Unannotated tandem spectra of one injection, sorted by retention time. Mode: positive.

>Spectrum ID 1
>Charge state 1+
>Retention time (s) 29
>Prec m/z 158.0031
# peak_mz,Intensity
78.997,0.18
97.008,0.61
106.992,0.56
125.003,1.00
//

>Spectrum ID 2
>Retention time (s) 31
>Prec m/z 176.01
# peak_mz,Intensity
78.997,0.06
97.008,0.27
106.992,0.42
125.003,1.00
130.008,0.02
148.019,0.04
158.003,0.22
176.014,0.14
//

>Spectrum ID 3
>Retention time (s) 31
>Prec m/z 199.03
# peak_mz,Intensity
78.997,0.04
97.008,0.19
106.992,0.42
125.003,1.00
148.019,0.02
158.003,0.40
176.014,0.25
//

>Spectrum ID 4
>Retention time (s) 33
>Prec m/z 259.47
# peak_mz,Intensity
195.982,0.03
200.974,0.06
209.980,0.02
214.972,0.06
219.964,0.06
223.977,0.03
228.969,0.10
233.961,0.19
238.953,0.04
242.966,0.08
247.959,1.00
256.964,0.92
//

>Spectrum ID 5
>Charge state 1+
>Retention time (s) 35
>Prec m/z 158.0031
# peak_mz,Intensity
78.997,0.25
97.008,0.45
106.992,0.83
125.002,1.00
158.003,0.03
//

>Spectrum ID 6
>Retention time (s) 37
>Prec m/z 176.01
# peak_mz,Intensity
78.997,0.05
97.008,0.25
106.992,0.39
125.003,1.00
148.019,0.04
152.938,0.03
158.003,0.23
176.014,0.15
//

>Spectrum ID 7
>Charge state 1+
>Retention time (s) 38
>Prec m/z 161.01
# peak_mz,Intensity
78.997,0.03
97.008,0.19
102.013,0.04
120.024,0.44
137.990,1.00
138.034,0.07
161.006,0.02
//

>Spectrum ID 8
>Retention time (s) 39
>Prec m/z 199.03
# peak_mz,Intensity
78.997,0.03
97.008,0.19
106.992,0.39
125.003,1.00
148.019,0.03
158.003,0.42
176.014,0.29
//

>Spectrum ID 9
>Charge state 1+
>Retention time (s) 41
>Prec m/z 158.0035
# peak_mz,Intensity
78.997,0.10
97.008,0.47
106.992,0.48
125.002,1.00
148.018,0.02
158.003,0.02
//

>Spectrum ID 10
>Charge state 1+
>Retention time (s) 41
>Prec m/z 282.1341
# peak_mz,Intensity
149.096,0.08
151.076,0.09
160.076,0.03
178.087,0.15
191.107,0.06
194.118,0.10
212.933,0.13
222.113,0.03
224.092,0.14
236.129,0.30
240.123,0.05
240.927,0.05
258.937,0.03
282.134,1.00
//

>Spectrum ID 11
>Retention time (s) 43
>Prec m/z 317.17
# peak_mz,Intensity
186.100,0.10
209.092,0.03
222.962,0.05
230.090,0.10
245.114,1.00
258.958,0.04
273.935,0.04
274.949,0.05
282.941,0.05
291.946,0.03
293.934,0.04
302.946,0.26
307.938,0.03
317.173,0.15
//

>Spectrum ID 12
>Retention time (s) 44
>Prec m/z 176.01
# peak_mz,Intensity
78.997,0.05
97.008,0.27
106.992,0.44
125.002,1.00
130.008,0.03
148.018,0.04
158.003,0.23
176.013,0.12
//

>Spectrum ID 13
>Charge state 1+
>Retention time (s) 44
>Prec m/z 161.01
# peak_mz,Intensity
78.997,0.05
97.008,0.23
102.013,0.05
120.024,0.48
137.990,0.98
138.034,1.00
//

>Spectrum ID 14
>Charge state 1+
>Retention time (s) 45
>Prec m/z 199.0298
# peak_mz,Intensity
78.997,0.04
97.008,0.19
106.992,0.41
125.003,1.00
148.019,0.02
158.003,0.41
176.014,0.26
//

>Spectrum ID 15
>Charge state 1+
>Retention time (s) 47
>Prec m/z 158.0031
# peak_mz,Intensity
78.997,0.17
97.008,0.43
106.992,0.68
125.002,1.00
158.003,0.02
//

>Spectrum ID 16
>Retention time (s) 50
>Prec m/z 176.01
# peak_mz,Intensity
78.997,0.05
97.008,0.28
106.992,0.44
125.002,1.00
130.008,0.02
148.018,0.04
158.003,0.24
176.013,0.12
//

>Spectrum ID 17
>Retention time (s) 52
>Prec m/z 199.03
# peak_mz,Intensity
78.997,0.04
97.008,0.19
106.992,0.40
125.003,1.00
158.003,0.40
176.014,0.26
//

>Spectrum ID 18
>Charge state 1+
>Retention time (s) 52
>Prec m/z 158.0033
# peak_mz,Intensity
78.997,0.18
97.008,0.46
106.992,0.69
125.002,1.00
158.003,0.03
//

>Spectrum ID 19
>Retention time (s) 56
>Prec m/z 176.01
# peak_mz,Intensity
78.997,0.06
97.008,0.28
106.992,0.48
125.002,1.00
130.008,0.02
148.018,0.04
158.003,0.26
176.013,0.11
//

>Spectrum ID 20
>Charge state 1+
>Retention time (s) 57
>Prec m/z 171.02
# peak_mz,Intensity
78.997,0.12
97.008,0.81
102.013,0.04
120.024,0.47
130.008,0.57
133.008,0.05
147.023,0.07
148.019,1.00
171.023,0.07
//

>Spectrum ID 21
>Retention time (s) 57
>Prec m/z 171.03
# peak_mz,Intensity
78.997,0.11
97.008,0.79
102.013,0.03
120.024,0.45
130.008,0.57
133.008,0.05
147.023,0.05
148.019,1.00
//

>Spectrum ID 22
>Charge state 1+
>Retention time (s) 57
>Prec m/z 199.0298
# peak_mz,Intensity
78.997,0.04
97.008,0.19
106.992,0.42
125.003,1.00
148.019,0.02
158.003,0.42
176.014,0.27
//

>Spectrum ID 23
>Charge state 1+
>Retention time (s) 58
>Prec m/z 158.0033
# peak_mz,Intensity
78.997,0.19
97.008,0.46
106.992,0.72
125.002,1.00
158.003,0.02
//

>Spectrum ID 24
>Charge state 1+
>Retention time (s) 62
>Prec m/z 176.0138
# peak_mz,Intensity
78.997,0.06
97.008,0.28
106.992,0.47
125.002,1.00
130.008,0.02
148.018,0.04
158.003,0.25
176.013,0.11
//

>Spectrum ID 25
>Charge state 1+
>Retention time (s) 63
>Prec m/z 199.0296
# peak_mz,Intensity
78.997,0.04
97.008,0.18
106.992,0.41
125.003,1.00
148.019,0.02
158.003,0.43
176.014,0.27
//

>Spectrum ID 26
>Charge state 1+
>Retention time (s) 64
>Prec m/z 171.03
# peak_mz,Intensity
78.997,0.09
97.008,0.78
102.013,0.03
120.024,0.45
130.008,0.57
148.019,1.00
//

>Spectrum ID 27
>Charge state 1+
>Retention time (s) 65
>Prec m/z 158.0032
# peak_mz,Intensity
78.997,0.17
97.008,0.43
106.992,0.68
125.002,1.00
158.003,0.02
//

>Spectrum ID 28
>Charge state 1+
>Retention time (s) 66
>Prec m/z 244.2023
# peak_mz,Intensity
83.086,0.03
84.045,0.03
84.081,0.07
86.097,0.10
100.076,0.04
100.112,0.97
114.091,0.03
117.139,0.05
128.071,0.06
129.102,0.06
209.165,0.32
227.176,0.26
229.956,0.03
244.202,1.00
//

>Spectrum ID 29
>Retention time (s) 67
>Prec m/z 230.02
# peak_mz,Intensity
86.097,0.03
97.008,0.03
111.023,0.14
121.008,0.18
139.018,0.35
163.018,0.03
164.998,0.03
179.013,0.10
188.998,0.05
192.993,0.03
203.972,0.03
207.008,1.00
//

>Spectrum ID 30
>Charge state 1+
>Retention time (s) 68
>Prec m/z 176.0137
# peak_mz,Intensity
78.997,0.06
97.008,0.28
106.992,0.46
125.002,1.00
130.008,0.02
148.018,0.04
158.003,0.26
176.013,0.12
//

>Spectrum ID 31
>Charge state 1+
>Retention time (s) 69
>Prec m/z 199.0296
# peak_mz,Intensity
78.997,0.04
97.008,0.19
106.992,0.42
125.003,1.00
148.019,0.02
158.003,0.43
176.013,0.27
//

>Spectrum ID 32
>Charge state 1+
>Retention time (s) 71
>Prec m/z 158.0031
# peak_mz,Intensity
78.997,0.16
97.008,0.44
106.992,0.67
125.002,1.00
158.003,0.02
//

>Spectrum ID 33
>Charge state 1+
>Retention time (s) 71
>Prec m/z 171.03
# peak_mz,Intensity
78.997,0.09
97.008,0.76
102.013,0.03
120.024,0.45
130.008,0.58
148.019,1.00
//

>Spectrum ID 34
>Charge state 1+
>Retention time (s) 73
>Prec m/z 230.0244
# peak_mz,Intensity
97.008,0.02
111.023,0.13
121.008,0.18
139.018,0.35
163.019,0.03
164.998,0.02
179.013,0.09
188.998,0.05
192.993,0.03
203.972,0.03
207.008,1.00
230.024,0.02
//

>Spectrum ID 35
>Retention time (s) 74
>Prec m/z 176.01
# peak_mz,Intensity
78.997,0.06
97.008,0.28
106.992,0.45
125.002,1.00
130.008,0.02
148.018,0.04
158.003,0.25
176.013,0.12
//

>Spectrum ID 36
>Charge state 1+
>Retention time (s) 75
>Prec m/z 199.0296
# peak_mz,Intensity
78.997,0.04
97.008,0.19
106.992,0.41
125.003,1.00
148.019,0.02
158.003,0.42
176.014,0.27
//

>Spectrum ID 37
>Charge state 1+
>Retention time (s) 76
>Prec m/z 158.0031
# peak_mz,Intensity
78.997,0.17
97.008,0.44
106.992,0.68
125.002,1.00
158.003,0.03
//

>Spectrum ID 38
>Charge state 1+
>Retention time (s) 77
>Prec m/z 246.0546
# peak_mz,Intensity
95.060,0.18
97.076,0.05
109.076,0.04
111.055,0.12
138.103,0.29
152.082,0.05
159.023,0.03
161.039,0.04
200.049,0.56
205.029,0.10
218.060,0.04
222.961,0.04
223.040,0.06
246.055,1.00
//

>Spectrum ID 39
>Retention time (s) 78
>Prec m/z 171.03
# peak_mz,Intensity
78.997,0.09
97.008,0.78
102.013,0.03
120.024,0.45
130.008,0.56
148.019,1.00
//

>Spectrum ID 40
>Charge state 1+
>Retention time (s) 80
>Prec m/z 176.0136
# peak_mz,Intensity
78.997,0.05
97.008,0.27
106.992,0.44
125.002,1.00
130.008,0.02
148.018,0.04
158.003,0.24
176.013,0.12
//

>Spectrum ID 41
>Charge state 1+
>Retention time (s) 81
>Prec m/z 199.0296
# peak_mz,Intensity
78.997,0.04
97.008,0.19
106.992,0.41
125.003,1.00
148.019,0.02
158.003,0.44
176.014,0.28
//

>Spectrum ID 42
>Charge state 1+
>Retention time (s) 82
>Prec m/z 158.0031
# peak_mz,Intensity
78.997,0.18
97.008,0.46
106.992,0.69
125.002,1.00
158.003,0.02
//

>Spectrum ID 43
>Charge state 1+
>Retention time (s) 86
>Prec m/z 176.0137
# peak_mz,Intensity
78.997,0.06
97.008,0.28
106.992,0.45
125.002,1.00
130.008,0.02
148.018,0.04
158.003,0.24
176.013,0.12
//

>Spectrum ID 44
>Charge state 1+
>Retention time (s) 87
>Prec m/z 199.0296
# peak_mz,Intensity
78.997,0.04
97.008,0.19
106.992,0.40
125.003,1.00
148.019,0.02
158.003,0.43
176.014,0.28
//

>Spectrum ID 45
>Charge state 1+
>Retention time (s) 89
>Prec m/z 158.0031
# peak_mz,Intensity
78.997,0.15
97.008,0.44
106.992,0.64
125.002,1.00
158.003,0.02
//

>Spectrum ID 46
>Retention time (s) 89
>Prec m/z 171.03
# peak_mz,Intensity
78.997,0.10
97.008,0.79
102.013,0.03
120.024,0.45
130.008,0.57
148.019,1.00
//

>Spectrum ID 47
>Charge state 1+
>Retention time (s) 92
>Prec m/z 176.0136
# peak_mz,Intensity
78.997,0.05
97.008,0.28
106.992,0.45
125.002,1.00
130.008,0.02
148.018,0.04
158.003,0.24
176.013,0.12
//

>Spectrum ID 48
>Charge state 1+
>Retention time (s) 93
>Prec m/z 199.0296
# peak_mz,Intensity
78.997,0.04
97.008,0.19
106.992,0.41
125.003,1.00
148.019,0.02
158.003,0.43
176.014,0.29
//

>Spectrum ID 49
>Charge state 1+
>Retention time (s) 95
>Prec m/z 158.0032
# peak_mz,Intensity
78.997,0.17
97.008,0.45
106.992,0.65
125.002,1.00
158.003,0.02
//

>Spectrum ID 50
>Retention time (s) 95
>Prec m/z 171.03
# peak_mz,Intensity
78.997,0.10
97.008,0.79
102.013,0.03
120.024,0.46
130.008,0.57
148.019,1.00
//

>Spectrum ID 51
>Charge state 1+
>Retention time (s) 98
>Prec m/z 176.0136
# peak_mz,Intensity
78.997,0.06
97.008,0.28
106.992,0.44
125.002,1.00
130.008,0.02
148.018,0.04
158.003,0.24
176.013,0.12
//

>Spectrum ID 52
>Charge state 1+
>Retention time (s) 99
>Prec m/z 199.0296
# peak_mz,Intensity
78.997,0.04
97.008,0.18
106.992,0.42
125.003,1.00
148.019,0.02
158.003,0.44
176.014,0.29
//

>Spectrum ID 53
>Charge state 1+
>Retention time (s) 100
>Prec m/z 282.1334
# peak_mz,Intensity
149.096,0.08
151.076,0.09
160.076,0.03
176.107,0.02
178.086,0.15
191.107,0.06
194.118,0.10
222.113,0.03
222.961,0.03
224.092,0.12
235.993,0.03
236.128,0.29
240.123,0.06
282.134,1.00
//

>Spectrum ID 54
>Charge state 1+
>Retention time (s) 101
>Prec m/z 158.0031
# peak_mz,Intensity
78.997,0.17
97.008,0.46
106.992,0.67
125.002,1.00
158.003,0.02
//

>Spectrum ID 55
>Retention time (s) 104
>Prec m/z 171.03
# peak_mz,Intensity
78.997,0.09
97.008,0.78
102.013,0.03
120.024,0.46
130.008,0.56
148.019,1.00
//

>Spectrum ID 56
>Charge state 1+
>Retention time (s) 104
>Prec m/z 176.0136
# peak_mz,Intensity
78.997,0.05
97.008,0.27
106.992,0.44
125.002,1.00
130.008,0.02
148.018,0.04
158.003,0.24
176.013,0.12
//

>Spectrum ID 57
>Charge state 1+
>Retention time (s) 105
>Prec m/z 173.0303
# peak_mz,Intensity
97.008,0.03
99.003,0.11
122.019,0.62
132.004,0.19
149.941,0.04
150.014,1.00
//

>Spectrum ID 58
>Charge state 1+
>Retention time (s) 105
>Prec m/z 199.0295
# peak_mz,Intensity
78.997,0.04
97.008,0.19
106.992,0.41
125.003,1.00
148.019,0.02
158.003,0.45
176.013,0.29
//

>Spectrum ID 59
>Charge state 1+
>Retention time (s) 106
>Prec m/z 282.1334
# peak_mz,Intensity
149.096,0.08
151.076,0.08
160.076,0.03
176.107,0.02
178.086,0.14
191.107,0.06
194.118,0.11
218.118,0.02
222.113,0.03
224.092,0.13
236.128,0.30
240.123,0.06
264.122,0.02
282.133,1.00
//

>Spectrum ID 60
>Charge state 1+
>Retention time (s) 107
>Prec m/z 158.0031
# peak_mz,Intensity
78.997,0.17
97.008,0.44
106.992,0.64
125.002,1.00
158.003,0.03
//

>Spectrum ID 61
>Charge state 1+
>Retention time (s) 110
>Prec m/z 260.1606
# peak_mz,Intensity
83.061,0.34
84.045,0.34
86.097,0.45
101.071,0.07
129.066,0.07
132.102,0.41
143.118,0.06
196.145,0.15
197.129,0.50
234.959,0.06
242.150,1.00
243.134,0.39
248.957,0.06
260.164,0.15
//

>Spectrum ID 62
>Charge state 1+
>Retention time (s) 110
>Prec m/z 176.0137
# peak_mz,Intensity
78.997,0.05
97.008,0.26
106.992,0.42
125.002,1.00
130.008,0.02
148.019,0.04
158.003,0.24
176.013,0.13
//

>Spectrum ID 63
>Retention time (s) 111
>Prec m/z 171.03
# peak_mz,Intensity
78.997,0.10
97.008,0.78
102.013,0.03
120.024,0.46
130.008,0.56
148.019,1.00
//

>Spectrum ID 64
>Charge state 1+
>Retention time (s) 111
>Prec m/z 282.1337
# peak_mz,Intensity
105.070,0.02
132.081,0.03
149.096,0.08
151.076,0.09
160.076,0.04
178.087,0.14
191.107,0.06
194.118,0.10
218.118,0.02
222.113,0.03
224.092,0.14
236.128,0.30
240.123,0.07
282.134,1.00
//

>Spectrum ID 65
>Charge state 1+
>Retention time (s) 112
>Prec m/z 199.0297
# peak_mz,Intensity
78.997,0.04
97.008,0.18
106.992,0.41
125.003,1.00
148.019,0.02
158.003,0.45
176.014,0.28
//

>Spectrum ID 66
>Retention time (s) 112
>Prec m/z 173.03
# peak_mz,Intensity
97.008,0.04
99.003,0.11
122.019,0.65
132.004,0.19
149.941,0.03
150.014,1.00
//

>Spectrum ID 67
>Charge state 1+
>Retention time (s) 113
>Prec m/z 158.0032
# peak_mz,Intensity
78.997,0.16
97.008,0.44
106.992,0.64
125.002,1.00
158.003,0.02
//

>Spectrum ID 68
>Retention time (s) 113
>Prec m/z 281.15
# peak_mz,Intensity
84.081,0.05
86.097,0.08
91.054,0.05
119.050,0.07
120.081,0.05
123.079,0.12
136.076,0.87
165.055,0.10
182.081,0.22
235.145,0.05
245.129,0.23
263.104,0.06
263.140,0.20
281.150,1.00
//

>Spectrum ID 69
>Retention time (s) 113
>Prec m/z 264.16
# peak_mz,Intensity
178.971,0.16
192.003,0.03
194.966,0.04
196.097,0.15
222.962,1.00
233.962,0.03
235.993,0.06
240.972,0.24
246.112,0.03
247.959,0.14
254.003,0.04
256.964,0.13
261.956,0.04
264.160,0.99
//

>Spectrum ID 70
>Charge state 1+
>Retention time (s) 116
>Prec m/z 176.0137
# peak_mz,Intensity
78.997,0.05
97.008,0.27
106.992,0.44
125.003,1.00
130.008,0.02
148.019,0.04
158.003,0.23
176.013,0.13
//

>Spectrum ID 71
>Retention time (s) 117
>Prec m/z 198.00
# peak_mz,Intensity
151.063,0.03
156.975,0.06
166.087,0.19
174.985,1.00
179.991,0.03
198.001,0.34
//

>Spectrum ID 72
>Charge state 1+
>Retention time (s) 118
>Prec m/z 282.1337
# peak_mz,Intensity
105.070,0.03
132.081,0.03
149.096,0.10
151.076,0.10
160.076,0.04
178.087,0.16
191.107,0.06
194.118,0.12
218.118,0.03
222.113,0.03
224.092,0.15
236.128,0.32
240.123,0.07
282.134,1.00
//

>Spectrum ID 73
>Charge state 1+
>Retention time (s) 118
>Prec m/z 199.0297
# peak_mz,Intensity
78.997,0.04
97.008,0.19
106.992,0.41
125.003,1.00
148.019,0.02
158.003,0.44
176.014,0.29
//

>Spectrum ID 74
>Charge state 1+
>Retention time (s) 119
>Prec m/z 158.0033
# peak_mz,Intensity
78.997,0.15
97.008,0.45
106.992,0.63
125.002,1.00
158.003,0.02
//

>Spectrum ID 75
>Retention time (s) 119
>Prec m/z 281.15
# peak_mz,Intensity
84.081,0.03
86.097,0.07
91.054,0.06
119.049,0.07
129.103,0.03
136.076,1.00
165.055,0.17
182.082,0.38
194.966,0.03
235.145,0.05
245.129,0.17
263.102,0.05
263.139,0.16
281.149,0.84
//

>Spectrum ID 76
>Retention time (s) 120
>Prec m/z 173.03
# peak_mz,Intensity
97.008,0.03
99.003,0.12
122.019,0.65
132.004,0.20
149.941,0.03
150.014,1.00
//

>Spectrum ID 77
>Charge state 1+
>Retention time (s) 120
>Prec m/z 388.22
# peak_mz,Intensity
83.061,0.39
84.045,0.88
86.097,0.76
128.082,0.52
129.066,0.98
132.102,0.44
197.129,0.28
211.119,0.40
212.103,0.29
239.114,0.49
240.098,1.00
243.134,0.27
257.125,0.30
370.210,0.85
//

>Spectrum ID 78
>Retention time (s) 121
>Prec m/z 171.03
# peak_mz,Intensity
78.997,0.10
97.008,0.80
102.013,0.03
120.024,0.45
130.008,0.57
148.019,1.00
//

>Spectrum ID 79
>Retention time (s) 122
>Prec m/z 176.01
# peak_mz,Intensity
78.997,0.05
97.008,0.27
106.992,0.43
125.002,1.00
130.008,0.02
148.018,0.04
158.003,0.24
176.013,0.13
//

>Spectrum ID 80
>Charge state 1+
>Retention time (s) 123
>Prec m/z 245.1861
# peak_mz,Intensity
83.086,0.04
86.097,0.03
100.112,0.93
111.044,0.02
117.139,0.07
209.165,0.24
210.149,0.04
227.176,0.10
245.186,1.00
//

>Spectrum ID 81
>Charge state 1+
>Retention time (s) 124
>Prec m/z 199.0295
# peak_mz,Intensity
78.997,0.04
97.008,0.18
106.992,0.41
125.003,1.00
148.019,0.02
158.003,0.43
176.013,0.28
//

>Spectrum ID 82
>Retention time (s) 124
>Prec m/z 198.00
# peak_mz,Intensity
151.063,0.05
156.975,0.06
166.087,0.31
174.985,1.00
179.990,0.03
198.001,0.32
//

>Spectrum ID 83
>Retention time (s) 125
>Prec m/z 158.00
# peak_mz,Intensity
78.997,0.15
97.008,0.45
106.992,0.61
125.002,1.00
158.003,0.03
//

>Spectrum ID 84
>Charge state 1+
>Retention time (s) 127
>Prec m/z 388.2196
# peak_mz,Intensity
83.061,0.38
84.045,0.92
86.097,0.51
128.082,0.50
129.066,0.94
132.102,0.43
197.129,0.28
211.119,0.41
212.103,0.28
239.114,0.47
240.098,1.00
243.134,0.27
257.125,0.23
370.209,0.79
//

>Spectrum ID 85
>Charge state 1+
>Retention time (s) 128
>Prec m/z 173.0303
# peak_mz,Intensity
97.008,0.04
99.003,0.12
122.019,0.66
132.004,0.19
149.941,0.03
150.014,1.00
//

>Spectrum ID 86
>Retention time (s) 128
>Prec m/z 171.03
# peak_mz,Intensity
78.997,0.10
97.008,0.79
102.013,0.03
120.024,0.47
130.008,0.57
148.019,1.00
//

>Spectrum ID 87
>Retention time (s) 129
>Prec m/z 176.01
# peak_mz,Intensity
78.997,0.05
97.008,0.28
106.992,0.43
125.002,1.00
130.008,0.02
148.018,0.04
158.003,0.23
176.013,0.13
//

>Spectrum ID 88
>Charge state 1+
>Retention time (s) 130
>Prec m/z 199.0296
# peak_mz,Intensity
78.997,0.04
97.008,0.19
106.992,0.42
125.003,1.00
148.019,0.02
158.003,0.44
176.014,0.29
//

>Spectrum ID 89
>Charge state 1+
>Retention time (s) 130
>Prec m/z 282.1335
# peak_mz,Intensity
86.097,0.03
120.081,0.07
132.081,0.03
149.096,0.09
151.076,0.08
160.076,0.03
178.087,0.14
191.107,0.06
194.118,0.11
222.112,0.03
224.092,0.13
236.128,0.29
240.123,0.06
282.134,1.00
//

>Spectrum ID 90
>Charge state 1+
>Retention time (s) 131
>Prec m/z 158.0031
# peak_mz,Intensity
78.997,0.14
97.008,0.45
106.992,0.60
125.002,1.00
158.003,0.02
//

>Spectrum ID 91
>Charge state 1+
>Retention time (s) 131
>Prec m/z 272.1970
# peak_mz,Intensity
83.086,0.05
84.081,0.05
86.097,0.07
100.112,1.00
117.139,0.05
128.071,0.04
128.107,0.09
129.102,0.06
209.165,0.28
227.176,0.16
244.202,0.13
254.187,0.06
255.171,0.11
272.197,0.74
//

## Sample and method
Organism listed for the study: Pseudonitzschia
MS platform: Q-Exactive
Preparation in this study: Solid phase extraction (PPL) of water, eluted with methanol; reverse phase C18 LC-MS, Q Exactive, positive electrospray.
Extract: unfiltered
Material: coastal seawater dissolved organic matter
Setting: coastal seawater site
Data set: Pseudonitzschia Metabolomes
